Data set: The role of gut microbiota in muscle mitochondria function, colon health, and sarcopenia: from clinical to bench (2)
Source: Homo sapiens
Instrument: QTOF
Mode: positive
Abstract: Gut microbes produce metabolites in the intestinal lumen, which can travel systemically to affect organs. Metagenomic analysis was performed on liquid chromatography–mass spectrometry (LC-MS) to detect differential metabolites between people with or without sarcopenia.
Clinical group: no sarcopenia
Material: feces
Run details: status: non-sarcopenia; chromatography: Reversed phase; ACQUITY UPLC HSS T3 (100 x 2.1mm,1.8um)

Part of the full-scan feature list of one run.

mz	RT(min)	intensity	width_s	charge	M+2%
637.321	4.61	3.1e3	2	1	-
357.118	4.61	1.3e3	3	-	-
229.141	4.62	7.4e3	4	1	-
207.159	4.62	7.1e3	4	1	-
303.170	4.62	2.3e3	3	1	-
623.342	4.64	3.5e3	3	1	-
183.078	4.69	1.3e3	3	-	-
593.333	4.71	1.6e5	7	1	6
613.298	4.71	6.9e3	7	1	-
615.313	4.71	3.0e3	6	1	10
629.266	4.72	1.4e3	7	1	-
591.319	4.73	4.8e5	8	1	-
341.147	4.75	2.2e3	3	-	-
319.165	4.80	6.9e3	4	1	-
321.180	4.80	1.4e3	3	-	-
621.327	4.83	1.2e4	7	1	22
335.196	4.90	1.4e3	3	-	-
321.131	4.91	1.9e3	3	-	-
263.128	4.92	1.9e3	3	-	-
333.181	4.93	2.9e4	3	1	-
387.189	4.93	1.2e4	3	1	-
210.112	4.93	3.7e3	4	1	-
301.154	4.93	2.0e3	3	1	-
751.387	4.93	1.1e3	2	-	-
355.163	4.94	3.2e3	3	1	-
209.104	4.94	2.2e3	3	-	-
255.065	4.95	2.4e3	3	1	-
256.964	4.95	1.5e3	42	-	-
354.071	4.96	1.5e3	4	-	-
333.181	5.08	1.7e3	3	-	-
180.978	5.14	1.3e3	71	-	-
307.096	5.15	6.5e4	3	1	2
243.134	5.15	8.8e3	3	1	-
329.078	5.15	3.6e3	3	1	-
306.092	5.15	1.6e3	3	-	-
162.032	5.15	1.4e3	3	-	-
98.070	5.15	1.1e3	4	-	-
349.175	5.16	1.2e3	4	-	-
750.378	5.21	7.8e3	3	1	6
333.181	5.21	1.6e3	3	-	-
728.395	5.21	1.5e3	3	1	-
249.042	5.30	1.2e3	5	-	-
246.243	5.34	1.5e4	3	1	-
189.023	5.34	2.6e3	3	-	-
361.072	5.34	1.3e3	3	-	-
195.039	5.35	3.7e3	4	-	-
547.326	5.36	1.5e3	4	1	-
448.223	5.37	1.1e3	3	1	-
290.269	5.42	3.6e3	3	1	-
418.212	5.51	3.1e3	4	1	-
475.232	5.59	2.4e3	3	1	-
211.133	5.59	1.2e3	4	-	-
128.027	5.64	2.8e3	4	-	-
473.216	5.64	2.0e3	3	1	-
457.221	5.65	1.3e3	3	-	-
427.266	5.66	1.3e3	5	1	-
319.165	5.66	1.2e3	24	-	-
716.319	5.67	1.6e3	4	1	-
379.295	5.69	2.8e3	4	1	-
398.341	5.69	2.4e3	3	1	-
204.099	5.74	1.2e3	3	-	-
335.160	5.76	4.9e3	6	1	-
365.171	5.76	1.8e3	3	1	-
302.162	5.76	1.3e3	6	-	-
226.180	5.79	4.6e3	3	1	-
244.191	5.79	2.9e3	3	1	-
266.173	5.80	4.0e3	3	-	-
459.236	5.86	2.5e3	3	1	-
482.227	5.88	2.0e3	3	1	-
937.428	5.88	1.1e3	2	-	-
457.222	5.88	8.1e3	3	1	-
935.415	5.88	1.5e3	2	1	-
256.964	5.95	1.7e3	50	-	-
331.165	5.99	2.9e3	3	-	-
325.199	5.99	2.3e3	3	-	-
332.171	5.99	1.2e3	3	-	-
355.245	6.05	1.3e3	6	-	-
301.155	6.12	1.8e4	3	-	-
253.216	6.13	1.2e3	3	-	-
311.220	6.13	1.1e3	3	-	-
363.191	6.14	1.2e3	3	-	-
333.182	6.15	8.8e4	3	1	1
302.160	6.19	3.1e3	4	1	-
355.245	6.19	2.1e3	8	1	-
517.243	6.22	7.8e3	3	1	-
227.126	6.23	9.2e4	5	1	1
87.044	6.23	4.6e4	5	1	-
303.111	6.23	1.5e3	4	-	-
222.170	6.23	1.2e3	6	-	-
205.143	6.23	1.4e4	5	1	-
243.099	6.23	2.0e3	5	-	-
323.183	6.27	2.7e3	3	-	-
274.275	6.30	2.1e5	3	1	1
230.248	6.35	1.8e3	4	-	-
318.301	6.36	6.9e4	3	1	1
501.247	6.38	2.1e3	3	1	-
287.222	6.40	2.9e3	3	1	-
309.204	6.41	4.9e3	3	1	-
269.211	6.41	2.5e3	3	1	-
362.326	6.42	6.5e3	4	1	-
418.213	6.49	1.1e4	4	1	5
589.301	6.49	2.5e3	7	1	-
591.316	6.49	2.0e3	6	1	15
313.237	6.61	1.6e3	7	1	-
295.226	6.62	1.5e3	55	-	-
499.233	6.62	1.6e4	3	1	3
1019.438	6.62	7.4e3	2	1	13
521.213	6.62	1.2e3	3	-	-
537.188	6.62	1.2e3	3	-	-
353.230	6.63	4.5e3	6	-	-
228.196	6.64	1.2e4	7	1	-
250.178	6.64	6.0e3	8	1	-
397.256	6.73	1.5e3	3	-	-
292.235	6.87	4.5e4	3	1	1
291.229	6.87	1.6e3	3	-	-
185.115	6.88	3.3e3	75	-	-
293.210	6.94	1.2e3	67	-	-
531.259	7.06	5.8e3	3	1	-
553.240	7.06	1.8e3	3	1	-
298.274	7.10	1.6e3	4	-	-
189.091	7.10	1.2e3	3	-	-
817.456	7.14	1.6e3	4	1	-
593.330	7.17	1.2e3	8	1	-
591.317	7.20	6.7e3	6	1	-
302.306	7.22	7.0e4	3	1	1
413.266	7.22	4.3e3	3	1	-
391.284	7.23	3.0e3	3	1	-
803.540	7.23	1.5e3	2	1	-
346.332	7.27	1.4e4	3	1	-
390.357	7.31	1.2e3	4	-	-
415.211	7.35	8.1e3	3	1	-
437.193	7.36	2.7e3	3	1	-
286.144	7.42	4.4e4	3	1	1
308.125	7.42	1.8e3	3	1	-
569.328	7.45	1.2e3	3	-	-
357.278	7.46	1.6e3	3	-	-
180.978	7.50	1.6e3	82	-	-
269.211	7.53	1.2e3	19	-	-
300.290	7.55	1.6e3	4	-	-
393.287	7.57	1.7e5	3	1	1
376.260	7.57	6.5e4	3	1	1
398.242	7.57	5.1e4	3	1	1
773.493	7.57	1.6e4	2	1	6
751.510	7.57	3.2e3	2	1	-
414.215	7.57	2.5e3	3	1	-
286.144	7.62	1.6e3	2	-	-
429.240	7.65	2.5e3	3	1	-
408.310	7.65	1.6e3	4	1	-
803.544	7.65	1.3e5	3	1	7
391.285	7.65	8.0e4	3	1	-
413.267	7.65	2.1e4	4	1	2
798.587	7.65	1.8e4	3	1	7
888.519	7.65	1.3e4	3	1	7
373.274	7.65	1.0e4	3	1	-
355.263	7.65	4.1e3	4	1	-
819.514	7.65	2.8e3	3	1	11
498.243	7.65	1.2e3	4	1	-
135.080	7.72	2.0e3	4	-	-
415.213	7.73	1.2e5	4	1	2
432.239	7.73	7.1e4	4	1	2
437.194	7.73	3.2e4	4	1	2
453.167	7.73	1.1e4	3	1	6
119.085	7.73	6.4e3	4	1	-
851.395	7.73	2.9e3	3	1	-
281.138	7.73	2.7e3	4	-	-
91.055	7.73	1.1e3	4	-	-
460.269	7.74	1.7e3	4	1	-
389.269	7.79	2.6e3	3	1	-
799.511	7.80	2.0e4	2	1	9
406.295	7.80	7.3e3	3	1	-
411.250	7.80	4.2e3	3	1	-
371.258	7.80	1.7e3	3	1	-
302.306	7.80	1.9e3	19	1	-
337.235	7.84	3.4e3	4	1	-
304.300	7.88	3.3e3	4	1	-
209.154	7.93	1.5e3	3	-	-
415.212	7.95	8.6e3	3	1	-
437.193	7.95	5.2e3	3	1	-
335.219	7.95	1.4e3	8	1	-
440.277	7.99	3.8e3	4	1	-
462.258	8.00	1.2e3	5	-	-
281.247	8.04	1.2e3	32	-	-
185.115	8.07	2.4e3	36	-	-
227.126	8.09	4.5e3	36	-	-
415.211	8.10	4.4e3	4	1	-
437.193	8.10	3.2e3	3	1	-
312.159	8.12	1.7e3	5	1	-
440.277	8.15	7.4e3	3	1	-
462.258	8.15	2.2e3	3	1	-
330.337	8.19	2.9e4	4	1	2
374.363	8.22	9.9e3	4	1	-
500.259	8.29	2.3e3	4	1	-
785.593	8.29	1.4e5	3	1	7
807.575	8.29	1.0e5	3	1	6
865.531	8.29	4.0e3	3	1	37
892.550	8.29	3.7e3	4	1	-
415.282	8.29	3.5e3	3	1	-
431.255	8.29	2.9e3	3	1	-
823.542	8.29	2.7e3	3	1	-
767.580	8.29	1.5e3	3	1	-
357.279	8.30	2.0e4	3	1	2
473.239	8.30	1.1e3	3	-	-
805.556	8.33	2.8e3	2	1	-
408.310	8.34	7.5e3	3	1	-
413.266	8.34	7.2e3	3	1	-
429.240	8.34	2.1e3	3	1	-
852.623	8.34	1.2e3	3	1	26
420.341	8.36	9.0e3	4	1	7
438.351	8.36	4.2e3	4	1	11
460.333	8.36	2.1e3	3	1	-
312.159	8.36	1.3e3	3	1	-
476.305	8.36	1.2e3	3	1	-
875.693	8.37	4.0e3	2	1	31
419.334	8.37	3.7e3	4	-	-
316.191	8.39	1.1e3	3	-	-
297.242	8.40	1.8e3	58	-	-
256.964	8.44	1.1e3	17	-	-
356.352	8.48	1.6e3	4	1	-
415.211	8.53	1.2e3	3	-	-
180.978	8.59	1.3e3	47	-	-
319.224	8.64	1.7e3	77	-	-
223.170	8.64	2.4e4	3	1	-
245.151	8.64	1.1e3	3	-	-
454.293	8.68	9.0e3	3	1	-
476.274	8.69	2.9e3	4	1	-
501.354	8.78	1.2e3	16	1	-
600.416	8.78	1.3e3	39	-	-
373.274	9.16	1.7e3	3	1	-
279.232	9.16	1.3e3	74	-	-
358.368	9.22	1.4e3	6	1	-
501.355	9.27	1.3e3	8	-	-
227.126	9.30	5.1e3	81	-	-
185.115	9.31	3.1e3	80	-	-
510.355	9.36	2.3e3	4	1	-
344.222	9.42	1.7e3	3	1	-
353.268	9.45	1.2e3	4	-	-
375.250	9.46	1.4e3	4	-	-
415.261	9.74	1.2e3	2	-	-
399.287	9.75	8.3e3	2	1	-
359.294	9.75	2.0e3	3	1	-
897.489	9.75	1.1e3	2	1	-
345.237	9.84	1.7e3	4	1	-
283.263	9.85	3.2e3	3	1	-
324.290	9.93	3.4e3	3	1	-
551.391	9.93	2.3e3	3	1	-
227.126	9.96	4.1e3	55	-	-
185.115	9.96	2.6e3	52	-	-
553.280	9.97	2.1e3	3	1	-
600.467	10.06	1.3e3	8	1	-
321.240	10.09	2.3e3	4	-	-
556.441	10.10	1.7e3	7	1	-
512.415	10.11	2.3e3	7	1	-
512.416	10.12	1.9e3	5	1	-
590.309	10.12	1.5e3	5	-	-
445.331	10.13	1.6e3	8	1	-
485.323	10.13	1.4e3	9	1	-
468.389	10.16	2.2e3	7	1	-
424.363	10.17	1.9e3	6	1	-
429.319	10.17	1.4e3	7	1	-
441.372	10.20	1.9e3	4	1	-
501.355	10.21	1.2e3	5	1	-
590.309	10.26	2.1e3	4	1	-
395.255	10.26	1.9e3	3	1	-
280.263	10.34	1.3e3	3	-	-
300.290	10.39	1.9e3	3	1	-
441.261	10.40	1.5e3	4	1	-
600.417	10.43	7.7e3	9	1	7
550.257	10.47	2.9e3	3	1	12
658.509	10.61	1.6e3	9	1	-
445.367	10.63	1.8e3	7	1	-
614.483	10.64	2.9e3	8	1	-
326.305	10.65	6.4e3	3	1	-
570.457	10.66	4.0e3	9	-	-
526.431	10.70	5.2e3	9	1	-
531.386	10.70	1.2e3	8	-	-
538.386	10.74	6.5e3	13	1	5
482.405	10.74	5.9e3	9	1	-
487.360	10.74	2.0e3	9	-	-
438.379	10.76	4.8e3	8	1	-
443.335	10.76	3.2e3	9	1	-
394.353	10.77	2.3e3	9	1	-
399.308	10.78	1.6e3	9	1	-
256.263	10.83	1.6e3	3	-	-
551.264	10.85	1.4e3	3	1	-
600.416	10.89	4.9e3	3	1	11
531.273	10.94	1.3e3	4	1	-
322.310	10.94	1.4e3	7	1	-
654.331	10.98	1.4e3	3	1	-
600.416	11.04	1.5e3	4	1	-
282.279	11.04	8.7e3	4	1	-
584.472	11.14	1.4e3	11	-	-
540.446	11.16	2.2e3	11	1	-
496.420	11.18	2.3e3	11	1	-
536.278	11.23	2.6e3	3	1	-
452.394	11.29	2.2e3	11	-	-
457.349	11.29	1.5e3	11	1	-
408.368	11.30	1.3e3	11	1	-
447.347	11.34	4.3e3	5	1	-
469.329	11.34	2.2e3	5	1	-
593.275	11.46	2.3e3	3	1	-
427.357	11.54	1.1e4	3	1	4
485.360	11.54	4.5e3	4	1	10
445.368	11.54	2.8e3	3	1	-
425.305	11.54	1.7e3	5	1	-
447.286	11.55	1.2e3	5	1	-
338.342	11.57	6.0e3	6	1	-
568.427	11.69	1.5e3	7	1	-
469.328	12.06	1.2e3	12	-	-
227.125	12.07	3.7e3	4	1	-
185.115	12.07	2.4e3	13	-	-
107.967	12.07	1.9e3	3	-	-
104.107	12.09	6.9e3	3	-	-
268.999	12.10	2.5e4	2	1	-
104.993	12.10	1.5e4	3	-	-
186.995	12.10	8.4e3	2	-	-
284.972	12.10	5.6e3	2	-	-
351.002	12.10	5.0e3	2	-	-
433.005	12.10	4.9e3	2	-	-
515.007	12.10	3.9e3	2	-	-
366.975	12.10	2.1e3	2	-	-
344.984	12.12	3.4e3	1	-	-
262.982	12.12	5.1e3	2	-	-
247.004	12.12	1.6e3	2	-	-
180.978	12.13	5.8e3	16	-	-
124.024	12.13	3.3e3	3	1	-
322.990	12.13	2.9e3	2	-	-
420.970	12.13	2.5e3	2	-	-
404.993	12.13	1.2e3	2	-	-
240.987	12.14	4.3e3	2	1	16
398.976	12.14	1.8e3	2	-	-
338.968	12.15	9.9e3	8	1	-
496.956	12.15	3.4e3	6	1	-
140.002	12.16	1.1e4	7	1	-
157.018	12.16	3.0e3	8	-	-
256.965	12.17	6.2e4	4	1	1
98.976	12.17	3.9e4	8	1	-
414.954	12.17	1.8e4	3	1	-
572.942	12.17	5.4e3	3	1	9
297.991	12.17	2.5e3	4	-	-
260.957	12.17	1.5e3	5	-	-
730.930	12.17	1.5e3	3	-	-
158.997	12.17	1.2e3	12	-	-
274.937	12.17	3.0e3	5	1	38
159.970	12.17	1.4e3	8	-	-
432.926	12.17	1.3e3	4	-	-
315.007	12.17	1.1e3	5	-	-
157.974	12.19	4.2e3	8	-	-
104.993	12.32	1.2e3	9	-	-
185.115	12.39	2.8e3	19	-	-
163.133	12.42	1.4e3	14	-	-
227.125	12.42	1.1e3	20	-	-
180.978	12.48	1.6e3	12	-	-
256.964	12.52	1.7e3	12	-	-
177.948	12.83	1.8e3	27	-	-
136.922	12.83	1.2e3	34	-	-
103.956	12.97	4.6e3	46	-	-
105.954	13.01	2.1e3	40	-	-
98.962	13.54	1.1e3	36	-	-
